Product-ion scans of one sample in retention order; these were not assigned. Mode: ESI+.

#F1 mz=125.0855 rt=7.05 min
> 80.0514 / 73
> 83.0605 / 63
> 84.0441 / 70
> 85.0395 / 83
> 105.9373 / 91
> 107.0571 / 133
> 108.0450 / 50
> 116.9717 / 104
> 125.0816 / 999

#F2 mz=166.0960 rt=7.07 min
> 83.0554 / 80
> 84.0465 / 96
> 120.0832 / 70
> 122.0692 / 33
> 124.0862 / 721
> 125.0743 / 87
> 143.9973 / 38
> 144.9819 / 49
> 148.0841 / 42
> 149.0828 / 26
> 150.0898 / 47
> 151.0084 / 41
> 166.0977 / 999

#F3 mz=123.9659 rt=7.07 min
> 84.0435 / 57
> 105.9535 / 36
> 107.0553 / 63
> 113.9614 / 24
> 114.9687 / 37
> 117.9608 / 29
> 121.9643 / 36
> 123.9638 / 999

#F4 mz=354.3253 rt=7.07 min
> 75.0309 / 264
> 77.0069 / 528
> 89.0443 / 292
> 93.0374 / 160
> 97.0801 / 226
> 113.0766 / 273
> 117.0745 / 434
> 131.0630 / 160
> 131.0906 / 368
> 145.1087 / 189
> 158.9657 / 254
> 178.0338 / 160
> 188.1549 / 292
> 200.8931 / 179
> 220.9364 / 189
> 221.1581 / 311
> 229.9462 / 264
> 233.0779 / 236
> 261.0465 / 273
> 282.1393 / 198
> 283.1770 / 189
> 288.8651 / 170
> 293.9322 / 254
> 310.1707 / 236
> 310.3047 / 189
> 312.1339 / 198
> 313.1753 / 179
> 313.2964 / 481
> 326.0121 / 189
> 331.0159 / 170
> 331.3038 / 999
> 332.3096 / 226
> 335.3013 / 179
> 338.3518 / 245
> 352.1877 / 368
> 352.2224 / 189

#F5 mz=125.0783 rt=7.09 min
> 83.0630 / 128
> 84.0435 / 71
> 84.0607 / 82
> 98.0188 / 55
> 108.0432 / 51
> 116.9597 / 53
> 125.0822 / 999

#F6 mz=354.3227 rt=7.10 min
> 89.0434 / 171
> 91.0563 / 153
> 93.0378 / 414
> 97.1028 / 243
> 113.0249 / 216
> 117.0750 / 234
> 125.1299 / 207
> 133.0884 / 333
> 141.0970 / 333
> 155.1020 / 171
> 170.0811 / 198
> 190.0796 / 162
> 226.9799 / 306
> 228.1189 / 180
> 230.1427 / 180
> 252.1295 / 261
> 252.2729 / 162
> 263.1999 / 243
> 273.2191 / 189
> 293.1302 / 162
> 293.2485 / 189
> 308.3036 / 180
> 310.3154 / 423
> 311.1591 / 207
> 312.0144 / 216
> 313.2881 / 360
> 314.2862 / 207
> 329.0076 / 180
> 331.3072 / 999
> 332.3122 / 684
> 332.9031 / 243
> 343.6932 / 171
> 343.7614 / 180
> 348.9182 / 234
> 349.3077 / 216
> 352.0233 / 252

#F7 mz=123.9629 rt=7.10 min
> 83.0612 / 125
> 97.0316 / 35
> 107.0616 / 97
> 114.9651 / 33
> 116.9707 / 60
> 121.9698 / 66
> 123.9638 / 999

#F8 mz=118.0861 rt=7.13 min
> 91.0549 / 52
> 94.9420 / 44
> 118.0859 / 999

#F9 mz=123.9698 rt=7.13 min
> 83.0610 / 999
> 107.0638 / 328
> 113.9617 / 368
> 116.9721 / 657

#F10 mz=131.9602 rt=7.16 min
> 86.0967 / 149
> 90.9491 / 28
> 121.9658 / 999
> 122.9575 / 38
> 123.9653 / 114

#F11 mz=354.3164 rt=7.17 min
> 79.0237 / 218
> 80.0173 / 76
> 95.0123 / 172
> 113.0784 / 113
> 117.0739 / 76
> 128.0936 / 143
> 158.9689 / 80
> 161.0025 / 126
> 161.0994 / 105
> 162.9910 / 97
> 164.9984 / 122
> 172.0955 / 97
> 179.0058 / 97
> 199.0202 / 122
> 211.0018 / 76
> 215.0229 / 105
> 215.0900 / 92
> 215.1805 / 126
> 226.2598 / 101
> 227.0942 / 122
> 235.0886 / 101
> 243.9184 / 126
> 248.9716 / 88
> 252.1272 / 88
> 255.7287 / 80
> 294.1285 / 126
> 313.2849 / 130
> 329.2900 / 92
> 331.3036 / 999
> 335.2100 / 80
> 337.2473 / 84
> 338.3421 / 80
> 349.3190 / 92
> 350.3104 / 80
> 352.1463 / 92
> 354.3178 / 432

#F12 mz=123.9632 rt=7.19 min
> 84.0564 / 47
> 99.9499 / 65
> 107.0616 / 62
> 113.9588 / 42
> 116.9740 / 34
> 121.9692 / 37
> 123.9640 / 999

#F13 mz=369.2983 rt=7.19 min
> 85.0790 / 72
> 111.0806 / 111
> 121.0925 / 88
> 162.1333 / 88
> 173.1366 / 92
> 199.0739 / 79
> 212.1801 / 75
> 249.0422 / 79
> 297.3422 / 62
> 299.0057 / 118
> 307.9731 / 59
> 314.1018 / 118
> 333.7008 / 98
> 352.1780 / 79
> 358.9525 / 65
> 365.9805 / 98
> 366.3759 / 105
> 367.0582 / 52
> 367.0864 / 56
> 367.1191 / 56
> 367.1518 / 370
> 367.2815 / 52
> 367.3146 / 190
> 369.3035 / 999

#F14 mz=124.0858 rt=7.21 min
> 82.9356 / 9
> 83.0595 / 25
> 100.9514 / 13
> 108.9584 / 8
> 113.9456 / 8
> 114.9647 / 9
> 115.9660 / 9
> 121.9392 / 8
> 122.0862 / 9
> 124.0869 / 999

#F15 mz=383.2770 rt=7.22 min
> 82.9449 / 50
> 120.0302 / 48
> 160.9988 / 55
> 176.1116 / 48
> 198.0957 / 72
> 215.0437 / 154
> 218.0425 / 70
> 227.0570 / 84
> 247.2448 / 65
> 264.1296 / 48
> 270.0783 / 41
> 272.9945 / 41
> 282.2850 / 62
> 309.0976 / 50
> 313.2088 / 48
> 318.1316 / 58
> 321.0561 / 50
> 373.7226 / 60
> 381.1356 / 94
> 381.1989 / 55
> 381.2535 / 43
> 381.3291 / 161
> 383.2746 / 999

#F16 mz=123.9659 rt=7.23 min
> 84.0569 / 20
> 96.0816 / 27
> 107.0596 / 50
> 113.9635 / 74
> 116.9797 / 23
> 117.9795 / 22
> 121.9645 / 24
> 123.9643 / 999

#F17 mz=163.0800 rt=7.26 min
> 77.0338 / 103
> 105.0315 / 594
> 106.0468 / 84
> 123.0590 / 58
> 123.0822 / 58
> 146.0701 / 58
> 163.0771 / 999

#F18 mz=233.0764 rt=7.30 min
> 102.9047 / 51
> 130.0217 / 62
> 150.0626 / 55
> 150.1016 / 46
> 151.1002 / 48
> 161.0829 / 39
> 161.1138 / 60
> 173.0202 / 67
> 175.0712 / 85
> 186.9398 / 58
> 187.0852 / 67
> 187.8927 / 88
> 190.9666 / 90
> 192.9543 / 65
> 197.0120 / 62
> 204.0251 / 46
> 210.0279 / 55
> 210.0845 / 62
> 215.0789 / 42
> 233.0766 / 999

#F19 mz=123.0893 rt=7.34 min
> 78.0341 / 760
> 79.0549 / 639
> 90.9472 / 879
> 91.0537 / 719
> 105.9557 / 999
> 113.9607 / 679
> 117.1068 / 839

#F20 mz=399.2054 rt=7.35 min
> 82.9453 / 825
> 100.9471 / 333
> 115.9646 / 550
> 119.9588 / 362
> 133.9489 / 347
> 133.9749 / 319
> 136.0432 / 347
> 176.0027 / 319
> 190.0836 / 333
> 225.9895 / 319
> 245.9363 / 492
> 271.0829 / 304
> 276.0439 / 347
> 277.9667 / 319
> 283.2550 / 594
> 287.0609 / 420
> 298.3013 / 420
> 311.2961 / 652
> 325.9836 / 406
> 335.9915 / 319
> 339.1202 / 623
> 344.2958 / 521
> 346.9994 / 579
> 349.0090 / 362
> 355.8802 / 463
> 357.0016 / 463
> 367.0060 / 391
> 367.9692 / 304
> 375.9580 / 391
> 377.0040 / 999
> 378.0144 / 811
> 378.9865 / 434
> 396.9640 / 492
> 397.2289 / 579
> 397.2921 / 319

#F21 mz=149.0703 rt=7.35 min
> 105.0321 / 999
> 123.9641 / 978
> 124.9641 / 198

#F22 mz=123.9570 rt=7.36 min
> 83.0685 / 377
> 90.9477 / 584
> 90.9616 / 641
> 96.8780 / 886
> 105.9492 / 415
> 107.0613 / 999
> 113.9637 / 452
> 116.9727 / 509
> 121.9666 / 641

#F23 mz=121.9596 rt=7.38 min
> 80.9403 / 391
> 83.0619 / 674
> 103.9589 / 999
> 108.9585 / 348
> 118.0525 / 782

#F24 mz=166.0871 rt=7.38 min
> 84.0433 / 64
> 107.0364 / 27
> 107.0611 / 27
> 120.0796 / 36
> 124.0864 / 999
> 125.0860 / 125
> 126.0741 / 31
> 132.0673 / 28
> 148.0908 / 69
> 149.0679 / 25
> 149.0928 / 31
> 150.0604 / 54
> 164.1009 / 39

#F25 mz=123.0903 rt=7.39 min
> 80.9401 / 90
> 88.0187 / 164
> 105.9362 / 106
> 107.0637 / 98
> 113.9665 / 111
> 123.0928 / 999

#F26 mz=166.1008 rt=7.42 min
> 81.0432 / 46
> 83.0610 / 35
> 84.0436 / 73
> 85.0358 / 48
> 107.0592 / 61
> 124.0862 / 999
> 125.0835 / 125
> 126.0791 / 26
> 139.0441 / 56
> 148.0865 / 46
> 150.0994 / 53
> 166.0993 / 982

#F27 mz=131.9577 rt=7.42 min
> 86.0970 / 187
> 107.0120 / 57
> 119.0315 / 52
> 121.9664 / 999
> 123.9619 / 104
> 131.9613 / 74

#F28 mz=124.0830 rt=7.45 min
> 83.0616 / 30
> 96.0433 / 10
> 102.9566 / 14
> 107.0588 / 16
> 118.8694 / 15
> 124.0866 / 999

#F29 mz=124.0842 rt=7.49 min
> 83.0582 / 7
> 84.0450 / 24
> 89.0920 / 10
> 90.9489 / 12
> 96.0891 / 16
> 97.0281 / 9
> 105.9569 / 8
> 107.0620 / 13
> 108.9626 / 13
> 115.9654 / 10
> 124.0868 / 999

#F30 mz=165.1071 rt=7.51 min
> 77.0395 / 44
> 83.0635 / 81
> 84.0415 / 76
> 121.0764 / 65
> 122.0736 / 83
> 124.0868 / 999
> 125.0773 / 173
> 137.1037 / 42
> 143.9961 / 62
> 146.1480 / 42
> 148.0873 / 125
> 149.1092 / 44

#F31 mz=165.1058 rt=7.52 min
> 82.0244 / 49
> 83.0609 / 140
> 84.9598 / 43
> 88.9485 / 49
> 124.0572 / 63
> 124.0871 / 999
> 125.0806 / 138
> 137.9723 / 51
> 142.9797 / 83
> 147.0851 / 53
> 148.0853 / 112
> 149.0682 / 104
> 150.0682 / 73
> 155.9787 / 32
> 162.0171 / 61

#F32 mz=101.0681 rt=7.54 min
> 84.0882 / 51
> 88.0257 / 189
> 89.9386 / 41
> 98.0086 / 56
> 101.0721 / 999

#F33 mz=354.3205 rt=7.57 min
> 75.0258 / 142
> 83.0849 / 86
> 97.0998 / 90
> 99.0612 / 109
> 101.0404 / 116
> 105.0396 / 97
> 107.0538 / 82
> 111.0596 / 101
> 113.0799 / 120
> 117.0731 / 153
> 119.0689 / 75
> 121.0637 / 82
> 126.1387 / 105
> 131.0870 / 157
> 149.0978 / 123
> 165.1623 / 116
> 180.9802 / 94
> 188.1164 / 105
> 216.9246 / 90
> 230.1392 / 150
> 255.9883 / 105
> 273.9333 / 109
> 285.0083 / 97
> 294.1493 / 101
> 306.8841 / 86
> 310.7607 / 97
> 311.0777 / 79
> 313.2523 / 86
> 331.3071 / 999
> 332.2941 / 232
> 349.3092 / 172
> 350.2658 / 75
> 350.3125 / 90
> 351.1210 / 82
> 352.1971 / 75
> 354.3188 / 479

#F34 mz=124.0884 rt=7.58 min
> 83.0608 / 9
> 96.0605 / 8
> 99.9492 / 6
> 100.9322 / 5
> 105.9576 / 11
> 108.0645 / 5
> 115.9504 / 9
> 121.9686 / 7
> 124.0863 / 999

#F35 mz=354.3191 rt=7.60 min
> 75.0281 / 110
> 77.0056 / 308
> 80.9553 / 178
> 81.0692 / 157
> 93.0380 / 116
> 95.0155 / 308
> 96.9966 / 301
> 99.0585 / 185
> 109.1007 / 130
> 118.0749 / 144
> 123.1132 / 178
> 131.0915 / 486
> 135.0432 / 178
> 136.0841 / 116
> 148.0900 / 110
> 149.0902 / 123
> 159.1146 / 130
> 177.1265 / 198
> 179.0993 / 198
> 181.0763 / 116
> 191.8318 / 110
> 226.9943 / 137
> 230.1404 / 164
> 230.8512 / 137
> 235.1394 / 130
> 254.2944 / 171
> 265.2351 / 150
> 313.0815 / 185
> 313.2941 / 383
> 314.2958 / 212
> 331.3034 / 999
> 331.8204 / 130
> 332.3008 / 130
> 332.3264 / 123
> 349.2406 / 205
> 350.3281 / 123

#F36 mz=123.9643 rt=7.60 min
> 78.0339 / 29
> 83.0598 / 33
> 84.0640 / 40
> 100.9392 / 24
> 105.9547 / 31
> 107.0578 / 32
> 107.0851 / 24
> 113.9574 / 32
> 123.9635 / 999

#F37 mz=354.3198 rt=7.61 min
> 75.0249 / 207
> 80.9495 / 264
> 90.0680 / 311
> 90.9759 / 226
> 95.0166 / 905
> 101.0415 / 179
> 103.0587 / 264
> 107.0511 / 179
> 117.0741 / 452
> 123.1179 / 217
> 130.0908 / 264
> 132.0935 / 273
> 147.0838 / 481
> 157.0994 / 254
> 165.0978 / 226
> 173.0602 / 207
> 174.9800 / 170
> 217.0797 / 179
> 227.0360 / 207
> 237.1054 / 160
> 239.1595 / 160
> 251.2697 / 198
> 253.0171 / 264
> 254.0447 / 160
> 273.7839 / 217
> 281.1136 / 207
> 285.0631 / 217
> 296.1497 / 358
> 299.0762 / 273
> 313.2928 / 547
> 331.3036 / 999
> 332.3143 / 217
> 333.2873 / 500
> 349.3055 / 283
> 352.2206 / 179
> 354.3164 / 500

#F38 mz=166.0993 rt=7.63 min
> 82.0645 / 23
> 83.0597 / 49
> 84.0525 / 27
> 107.0570 / 34
> 120.0825 / 24
> 123.0881 / 23
> 124.0868 / 999
> 125.0788 / 110
> 126.0821 / 43
> 139.9675 / 22
> 141.9744 / 22
> 148.0861 / 95
> 149.1095 / 30
> 150.0729 / 41
> 166.0979 / 928

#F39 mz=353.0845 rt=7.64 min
> 75.0282 / 244
> 77.0073 / 115
> 97.1019 / 90
> 99.0628 / 119
> 107.0513 / 68
> 112.1179 / 104
> 117.0744 / 75
> 121.0709 / 122
> 125.0335 / 104
> 127.0947 / 75
> 131.0978 / 108
> 148.0879 / 97
> 149.0857 / 79
> 161.0146 / 79
> 165.0917 / 79
> 167.1383 / 72
> 181.1914 / 79
> 193.1981 / 97
> 222.0365 / 104
> 224.2694 / 111
> 231.1206 / 86
> 267.1582 / 93
> 284.9117 / 86
> 296.1489 / 108
> 298.1157 / 108
> 299.2713 / 101
> 313.2932 / 223
> 313.3378 / 97
> 317.2523 / 86
> 330.0714 / 101
> 331.1280 / 79
> 331.3073 / 999
> 331.9454 / 126
> 332.3006 / 140
> 351.1104 / 133
> 351.2175 / 413

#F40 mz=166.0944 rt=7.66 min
> 83.0559 / 78
> 84.0469 / 28
> 105.9631 / 27
> 107.0613 / 50
> 120.0808 / 32
> 124.0864 / 758
> 125.0781 / 89
> 125.9710 / 25
> 133.9752 / 31
> 143.9915 / 23
> 148.0600 / 27
> 148.0877 / 144
> 149.0802 / 41
> 166.0984 / 999

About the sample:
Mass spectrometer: impact
Run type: blank
Method: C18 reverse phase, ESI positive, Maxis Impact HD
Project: Malawi Legume Study
